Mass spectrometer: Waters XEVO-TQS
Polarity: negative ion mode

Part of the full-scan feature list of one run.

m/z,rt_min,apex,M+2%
178.998,2.90,1.5e7,-
255.374,2.90,1.4e7,-
257.615,2.90,1.3e7,-
179.126,2.94,1.6e7,-
178.806,2.99,1.6e7,-
178.870,2.99,1.5e7,-
179.254,2.99,1.3e7,-
179.062,3.12,1.7e7,-
178.742,3.12,1.4e7,-
216.963,3.38,1.5e7,-
216.835,3.43,1.6e7,-
216.707,3.43,1.4e7,-
217.027,3.43,1.4e7,-
217.155,3.43,1.3e7,-
217.219,3.43,1.3e7,-
216.899,3.47,1.6e7,-
216.771,3.47,1.6e7,-
217.091,3.47,1.4e7,-
121.314,3.56,2.1e7,-
164.914,3.60,9.0e7,-
164.786,3.60,8.9e7,-
165.042,3.60,8.8e7,-
164.978,3.60,8.3e7,-
164.722,3.60,8.3e7,-
165.106,3.60,8.1e7,-
164.850,3.60,8.1e7,-
164.658,3.60,7.5e7,-
165.170,3.60,7.4e7,-
165.234,3.60,6.8e7,-
164.593,3.60,6.6e7,-
164.529,3.60,5.7e7,-
165.298,3.60,4.3e7,-
164.465,3.60,4.0e7,-
120.866,3.60,3.6e7,-
121.122,3.60,3.4e7,-
120.930,3.60,3.2e7,-
120.738,3.60,2.9e7,-
121.186,3.60,2.9e7,-
165.362,3.60,2.9e7,-
120.994,3.60,2.8e7,-
121.058,3.60,2.8e7,-
120.802,3.60,2.7e7,-
121.250,3.60,2.6e7,-
120.610,3.60,2.5e7,-
120.674,3.60,2.4e7,-
164.401,3.60,2.0e7,-
120.546,3.60,1.7e7,-
165.426,3.60,1.4e7,-
179.190,3.87,1.4e7,-
157.039,4.30,6.1e7,-
156.783,4.30,5.8e7,-
156.911,4.30,5.7e7,-
156.975,4.30,5.5e7,-
156.719,4.30,5.2e7,-
156.655,4.30,5.1e7,-
157.103,4.30,4.8e7,-
156.591,4.30,4.7e7,-
157.167,4.30,4.3e7,-
450.814,4.30,2.0e7,-
450.622,4.30,1.9e7,-
450.430,4.30,1.9e7,-
450.686,4.30,1.9e7,-
450.878,4.30,1.8e7,-
450.558,4.30,1.8e7,-
451.006,4.30,1.7e7,-
450.750,4.30,1.7e7,-
450.942,4.30,1.7e7,-
450.494,4.30,1.7e7,-
450.366,4.30,1.4e7,-
450.302,4.30,1.2e7,-
216.963,4.48,1.8e7,-
217.027,4.52,1.8e7,-
216.899,4.52,1.6e7,-
217.091,4.52,1.6e7,-
217.155,4.52,1.5e7,-
216.771,4.52,1.5e7,-
216.642,4.52,1.4e7,-
216.835,4.57,2.1e7,-
216.707,4.57,1.8e7,-
217.219,4.57,1.4e7,-
216.578,4.57,1.3e7,-
216.514,4.57,1.3e7,-
140.649,4.83,1.3e8,-
140.585,4.83,1.3e8,-
140.713,4.83,1.3e8,-
140.777,4.83,1.3e8,-
141.225,4.83,1.3e8,-
141.161,4.83,1.3e8,-
141.097,4.83,1.3e8,-
141.033,4.83,1.3e8,-
140.969,4.83,1.3e8,-
140.905,4.83,1.3e8,-
140.841,4.83,1.3e8,-
140.521,4.83,1.3e8,-
141.289,4.83,1.3e8,-
140.457,4.83,8.3e7,-
141.353,4.83,7.7e7,-
304.348,4.83,6.0e7,-
140.393,4.83,4.3e7,-
306.332,4.83,1.7e7,-
141.994,4.83,1.3e7,-
142.058,4.83,1.3e7,-
551.120,4.88,1.3e8,-
551.184,4.88,1.3e8,-
551.248,4.88,1.3e8,-
551.312,4.88,1.3e8,-
715.174,4.88,1.3e8,-
551.056,4.88,1.3e8,-
550.992,4.88,1.3e8,-
468.417,4.88,1.3e8,-
468.481,4.88,1.3e8,-
468.545,4.88,1.3e8,-
468.673,4.88,1.3e8,-
468.801,4.88,1.3e8,-
468.929,4.88,1.3e8,-
469.057,4.88,1.3e8,-
469.121,4.88,1.3e8,-
469.185,4.88,1.3e8,-
469.249,4.88,1.3e8,-
632.348,4.88,1.3e8,-
469.313,4.88,1.3e8,-
550.352,4.88,1.3e8,-
550.416,4.88,1.3e8,-
550.480,4.88,1.3e8,-
550.544,4.88,1.3e8,-
550.672,4.88,1.3e8,-
550.736,4.88,1.3e8,-
550.800,4.88,1.3e8,-
550.864,4.88,1.3e8,-
550.928,4.88,1.3e8,-
715.110,4.88,1.3e8,-
633.180,4.88,1.3e8,-
714.982,4.88,1.3e8,-
468.353,4.88,1.3e8,-
714.278,4.88,1.3e8,-
714.342,4.88,1.3e8,-
714.406,4.88,1.3e8,-
714.470,4.88,1.3e8,-
714.534,4.88,1.3e8,-
714.598,4.88,1.3e8,-
714.662,4.88,1.3e8,-
714.726,4.88,1.3e8,-
714.790,4.88,1.3e8,-
714.854,4.88,1.3e8,-
633.116,4.88,1.3e8,-
632.412,4.88,1.3e8,-
632.476,4.88,1.3e8,-
632.540,4.88,1.3e8,-
632.604,4.88,1.3e8,-
632.668,4.88,1.3e8,-
632.732,4.88,1.3e8,-
632.796,4.88,1.3e8,-
633.052,4.88,1.3e8,-
632.860,4.88,1.3e8,-
632.988,4.88,1.3e8,-
715.046,4.88,1.3e8,-
632.924,4.88,1.3e8,-
714.918,4.88,1.3e8,-
304.924,4.88,1.3e8,-
304.988,4.88,1.3e8,-
305.052,4.88,1.3e8,-
387.120,4.88,1.3e8,-
387.248,4.88,1.3e8,-
387.312,4.88,1.3e8,-
305.116,4.88,1.3e8,-
305.180,4.88,1.3e8,-
304.796,4.88,1.3e8,-
305.244,4.88,1.3e8,-
304.860,4.88,1.3e8,-
550.608,4.88,1.3e8,-
386.416,4.88,1.3e8,-
304.476,4.88,1.3e8,-
304.732,4.88,1.3e8,-
304.604,4.88,1.3e8,-
304.668,4.88,1.3e8,-
632.284,4.88,1.3e8,-
469.377,4.88,1.3e8,-
386.352,4.88,1.3e8,-
304.412,4.88,1.3e8,-
305.308,4.88,1.3e8,-
387.376,4.88,1.3e8,-
550.287,4.88,1.3e8,-
551.376,4.88,1.2e8,-
468.289,4.88,1.1e8,-
387.440,4.88,9.9e7,-
551.440,4.88,9.5e7,-
469.441,4.88,8.9e7,-
305.372,4.88,8.8e7,-
551.504,4.88,8.7e7,-
551.568,4.88,7.9e7,-
469.505,4.88,7.4e7,-
469.569,4.88,7.2e7,-
551.632,4.88,7.2e7,-
387.504,4.88,7.1e7,-
551.696,4.88,6.7e7,-
551.760,4.88,6.7e7,-
551.888,4.88,6.7e7,-
550.224,4.88,6.3e7,-
469.633,4.88,6.2e7,-
551.952,4.88,6.1e7,-
